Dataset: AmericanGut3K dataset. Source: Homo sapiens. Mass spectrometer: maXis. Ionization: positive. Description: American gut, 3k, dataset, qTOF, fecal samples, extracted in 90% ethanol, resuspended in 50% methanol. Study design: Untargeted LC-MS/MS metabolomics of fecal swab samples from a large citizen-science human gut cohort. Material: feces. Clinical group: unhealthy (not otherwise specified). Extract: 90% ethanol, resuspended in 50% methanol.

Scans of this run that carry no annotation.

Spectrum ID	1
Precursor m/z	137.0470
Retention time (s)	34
91.0549;112
110.0217;43
112.0873;112
118.9447;99
119.0355;54
120.0530;58
121.0465;90
125.0132;47
137.0451;999

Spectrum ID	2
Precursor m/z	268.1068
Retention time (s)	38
81.0333;26
110.0332;27
110.0579;27
117.0557;33
119.0347;53
136.0615;999
137.0102;27
137.0452;454
138.0548;52
140.0356;23
151.0398;31
152.0578;153
153.0384;27
170.0882;23
190.9019;27
205.0951;25
215.0924;26
222.0671;25
225.9967;23
239.0111;26
251.0264;26
251.0921;21
251.1565;29
268.1033;402

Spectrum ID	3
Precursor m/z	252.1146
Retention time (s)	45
98.0232;80
100.9407;68
105.0580;71
105.1077;98
115.9463;58
116.9618;55
117.0512;61
122.0936;120
129.9750;95
134.0189;65
136.0631;999
137.0436;938
138.0527;129
147.0484;111
178.9958;123
186.9085;55
189.0888;68
198.0406;68
202.0179;105
205.0122;61
206.0221;52
206.0456;98
223.9998;71
233.9678;111
234.0404;49
239.0354;55

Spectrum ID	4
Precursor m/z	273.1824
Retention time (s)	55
98.0973;92
113.0599;119
120.0765;137
130.0996;56
143.1179;54
144.1027;59
150.0600;80
151.0621;59
161.1208;54
164.0680;65
166.0898;89
168.0996;107
184.0651;98
187.0509;92
202.0969;59
212.0956;65
227.1689;54
227.1809;86
228.1700;116
228.9956;51
245.7461;125
252.9131;77
255.0828;104
273.1817;999

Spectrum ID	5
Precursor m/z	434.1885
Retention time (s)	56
112.1089;104
140.0691;76
159.0559;80
166.0852;200
166.1322;90
169.0934;169
178.1581;80
186.9672;83
201.0806;145
210.9899;100
220.1136;107
222.0437;104
230.1130;83
240.1814;83
258.0031;100
258.1836;62
264.1216;76
272.0672;55
280.0357;76
312.2099;83
314.1753;73
327.1659;55
330.7341;69
334.1637;100
359.0897;73
362.8383;100
370.0151;114
376.4226;111
387.7246;66
392.1577;62
407.0074;90
408.4604;107
409.9149;76
413.0305;111
414.0412;73
434.1827;999

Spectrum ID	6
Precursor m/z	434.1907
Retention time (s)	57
86.0950;110
127.0862;212
137.0417;73
166.0822;70
175.0128;100
201.0651;96
203.0947;60
216.8679;93
219.1311;93
222.0435;189
225.0519;110
230.1103;80
235.0544;96
239.1331;100
271.0736;66
272.9634;106
278.0937;66
289.1712;83
323.1570;66
327.3502;86
328.9841;83
337.0854;63
358.0837;66
373.0719;96
375.1400;76
386.2223;63
387.2435;60
392.1259;83
392.1721;126
399.0058;70
408.9996;90
416.1742;96
418.1588;139
429.0047;66
432.2137;129
434.1915;999

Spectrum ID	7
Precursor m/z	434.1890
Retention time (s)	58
83.0868;51
103.0545;52
120.0788;31
127.0858;84
138.0501;31
147.0225;33
169.0969;103
169.2123;47
171.0798;31
172.1476;43
188.0674;41
194.0772;36
201.0661;29
206.8219;29
227.0869;39
235.0606;49
243.1111;29
246.1280;83
257.2021;31
272.0949;45
297.0373;57
306.1272;41
323.1255;31
323.1533;28
332.1075;33
332.2143;39
335.1027;55
345.0828;60
368.2308;41
374.9455;56
392.1731;41
416.1509;33
417.1673;33
423.1230;44
432.2148;39
434.1898;999

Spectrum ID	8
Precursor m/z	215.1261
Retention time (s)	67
96.0375;77
116.0694;999
168.9227;53
172.0607;66
185.0054;79
197.1257;61
199.0510;58
206.0047;58

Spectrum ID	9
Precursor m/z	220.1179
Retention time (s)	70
90.0560;382
96.0789;73
98.0271;70
124.0741;96
129.9071;42
130.0617;107
142.0865;138
145.0619;88
155.1144;83
158.1114;55
171.0673;62
176.1167;68
177.0909;60
178.1257;70
184.0982;237
202.1022;73
203.1042;122
204.1008;52
220.1154;999

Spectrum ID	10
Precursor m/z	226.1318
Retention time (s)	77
86.0984;81
87.0451;61
90.0603;103
103.0352;200
107.0717;200
122.0201;81
146.0581;84
155.9768;90
163.0962;999
163.9381;81
174.0407;84
186.0711;55
188.8218;93
188.9792;68
191.0513;103
191.0854;158
195.8725;55
202.0282;58
209.0569;93
209.1038;902
210.1084;74
218.9417;87

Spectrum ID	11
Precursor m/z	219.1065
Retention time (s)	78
84.9101;133
90.0537;195
100.0400;91
116.0308;75
125.0622;104
145.0680;87
152.9680;158
162.0282;166
177.0235;191
184.1019;137
200.0912;166
202.1046;87
217.1072;970
219.1083;999

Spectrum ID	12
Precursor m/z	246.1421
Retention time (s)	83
84.9588;555
86.0935;533
87.0562;511
104.0508;999
121.0364;555
124.0885;821
132.1010;821
142.0842;444
143.1146;511
148.0379;866
151.0328;422
159.0931;599
181.0620;866
189.0433;666
189.1197;355
199.0386;888
201.1211;666
207.0673;488
208.9963;511
230.1053;488
236.8552;377

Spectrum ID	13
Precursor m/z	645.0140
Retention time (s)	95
118.9705;380
248.9523;549
337.9565;352
339.2181;282
344.0792;408
351.0381;296
377.9917;267
414.1999;296
417.0259;394
437.1504;239
457.1359;296
477.9886;296
486.0327;267
497.9684;253
521.9786;394
526.1777;492
555.8676;310
569.0165;436
632.7362;239
641.4944;338
642.2976;352
645.0163;999

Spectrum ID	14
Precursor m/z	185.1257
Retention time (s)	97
98.9691;84
99.9520;87
107.0847;58
116.9740;52
117.9771;67
125.1088;192
126.0907;579
141.9823;61
143.1193;178
143.9553;70
161.0093;70
161.9697;146
164.0440;93
185.1280;999

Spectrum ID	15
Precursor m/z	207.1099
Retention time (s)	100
120.0804;82
133.0841;82
137.1386;118
162.0573;115
188.0783;147
189.0333;52
189.0727;92
207.1125;999

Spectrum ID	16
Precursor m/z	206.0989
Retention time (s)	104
81.0707;20
117.0546;23
118.0632;87
130.0627;25
132.0793;87
142.0714;21
143.0716;71
144.0783;147
146.0588;422
147.0661;45
159.0906;168
170.0593;78
171.0630;33
188.0689;999
189.0730;100
190.0716;23

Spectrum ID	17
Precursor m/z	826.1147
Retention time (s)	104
146.0583;46
164.9594;36
168.0750;69
186.0727;58
188.0687;282
191.9520;56
204.1576;38
204.9980;40
205.0971;158
300.1351;63
393.7078;48
396.8378;58
407.1398;52
458.9176;38
490.0109;104
496.0681;40
535.9594;50
539.9921;108
558.0039;58
576.0433;54
579.1397;44
582.9930;52
602.0541;42
602.9754;44
621.9122;42
621.9756;94
622.0327;999
622.4010;56
623.0141;108
624.0305;106
625.5781;44
645.9883;48
671.8177;36
689.6175;67
734.1616;40
801.2954;52

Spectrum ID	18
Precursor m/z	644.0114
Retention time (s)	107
204.0663;45
205.0888;77
205.9500;45
252.0751;38
313.1501;34
333.1565;45
369.9976;42
378.9523;45
391.9660;106
407.9665;45
422.1105;49
429.8400;36
461.9002;40
531.9164;42
542.1577;60
578.1212;53
586.1881;34
602.0222;38
603.0253;57
604.0370;36
622.0430;55
640.9942;85
644.0129;999

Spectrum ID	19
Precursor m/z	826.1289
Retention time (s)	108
159.0906;26
188.0699;229
205.0968;376
206.0988;33
207.1041;37
232.9319;28
245.9306;52
267.9466;25
269.9456;29
289.9433;45
307.9984;24
393.2075;34
393.9735;33
394.9698;27
398.7464;34
405.9323;26
413.9236;39
413.9722;54
456.9772;29
475.9965;27
477.9873;24
539.9969;33
541.0044;31
589.4335;33
589.9783;25
616.0383;26
621.9224;43
622.0295;999
623.0299;201
644.0524;28
704.1851;33
717.0006;25
742.8682;41
751.1373;28
753.9050;32
783.4780;28

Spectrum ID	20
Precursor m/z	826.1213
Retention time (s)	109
159.0950;37
171.0742;33
187.0060;34
188.0675;102
189.0707;56
201.1130;25
204.9498;24
205.0944;288
206.1015;52
210.9205;25
249.8947;24
267.9435;24
269.9368;34
287.9530;51
311.0127;31
330.9055;30
351.9592;43
391.9795;43
417.0217;24
417.9823;34
418.1181;25
455.9904;69
509.0931;24
540.0236;33
541.0117;31
541.1547;24
559.0095;26
565.0887;24
584.7695;27
621.9513;68
622.0286;999
623.0244;151
624.0654;24
665.5355;37
665.7482;26
748.0307;33

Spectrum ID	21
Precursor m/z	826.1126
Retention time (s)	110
118.0638;57
146.0561;26
159.0852;35
188.0689;162
189.0716;34
205.0963;359
206.0997;25
221.9405;22
245.9406;48
246.9226;32
247.9364;35
249.0522;24
269.9459;31
289.9155;21
290.9275;24
331.9507;54
353.9531;21
355.6751;23
371.9662;27
413.9796;23
415.9669;29
455.9940;51
475.9931;55
477.9858;70
534.1232;21
535.1077;21
540.0054;47
558.0186;31
621.8750;24
622.0282;999
622.9902;35
623.0374;118
637.4866;25
671.0472;28
722.9727;24
734.9155;26

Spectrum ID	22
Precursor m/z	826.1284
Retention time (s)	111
119.0702;30
159.0954;27
161.9777;25
170.0606;36
183.0332;21
185.9574;22
188.0709;180
193.9606;29
205.0960;351
206.0947;40
227.0866;27
274.9240;22
288.9320;24
309.9575;28
333.9447;21
373.8628;23
467.0347;24
470.8915;31
471.8375;27
519.7138;27
524.0154;21
540.0040;70
566.0167;27
571.1886;25
576.1188;24
579.3839;34
602.0593;21
608.3037;29
622.0255;999
622.4755;21
623.0319;112
677.6111;27
736.0388;24

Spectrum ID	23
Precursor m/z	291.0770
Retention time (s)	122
115.0889;38
132.0996;53
139.0532;69
146.9712;31
147.1087;41
154.0801;35
165.1270;58
176.9801;58
182.0759;40
187.0298;46
189.1190;43
193.1620;36
215.0804;33
217.0935;88
227.2013;48
230.0646;38
231.0833;30
233.0644;45
244.0651;43
250.1370;46
250.9723;28
265.0902;36
266.0917;33
273.1685;36
275.0563;33
283.1349;43
286.8605;78
288.7730;40
289.0210;91
289.0857;999
289.1747;154

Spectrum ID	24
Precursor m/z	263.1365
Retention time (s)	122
131.0845;24
136.9309;24
180.1053;23
261.0368;26
261.1306;999
263.1381;222

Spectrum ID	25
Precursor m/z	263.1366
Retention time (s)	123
261.1311;999
263.1332;262

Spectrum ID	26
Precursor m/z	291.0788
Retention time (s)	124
151.0271;31
195.0545;26
231.0841;54
249.0399;26
289.0502;22
289.0883;999
291.0822;245

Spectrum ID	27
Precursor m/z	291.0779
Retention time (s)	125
231.0843;78
289.0886;999
291.0815;205

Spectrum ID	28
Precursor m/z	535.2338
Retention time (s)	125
261.1295;161
297.0916;999
298.0951;140

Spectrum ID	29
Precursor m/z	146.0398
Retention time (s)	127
85.0826;250
88.9945;166
100.9731;183
100.9900;241
113.0354;425
118.0691;258
118.9414;266
122.0198;166
126.0455;899
133.0206;241
133.0340;258
142.0369;325
146.0394;999

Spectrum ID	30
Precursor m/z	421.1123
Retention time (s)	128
116.0696;67
166.0850;77
174.9793;84
191.1138;87
203.0847;106
220.0343;55
228.1237;74
254.1238;84
258.0525;122
262.1572;77
265.0792;51
288.1443;87
298.2615;80
299.0030;55
305.0744;71
305.1507;58
320.0029;103
341.1195;141
344.9762;93
349.1606;55
361.9960;90
374.0565;93
379.0890;77
381.0671;74
383.1288;51
386.0818;93
394.9091;96
402.9708;74
404.1126;64
405.0868;80
417.0576;80
419.1090;61
419.2011;74
421.1089;999
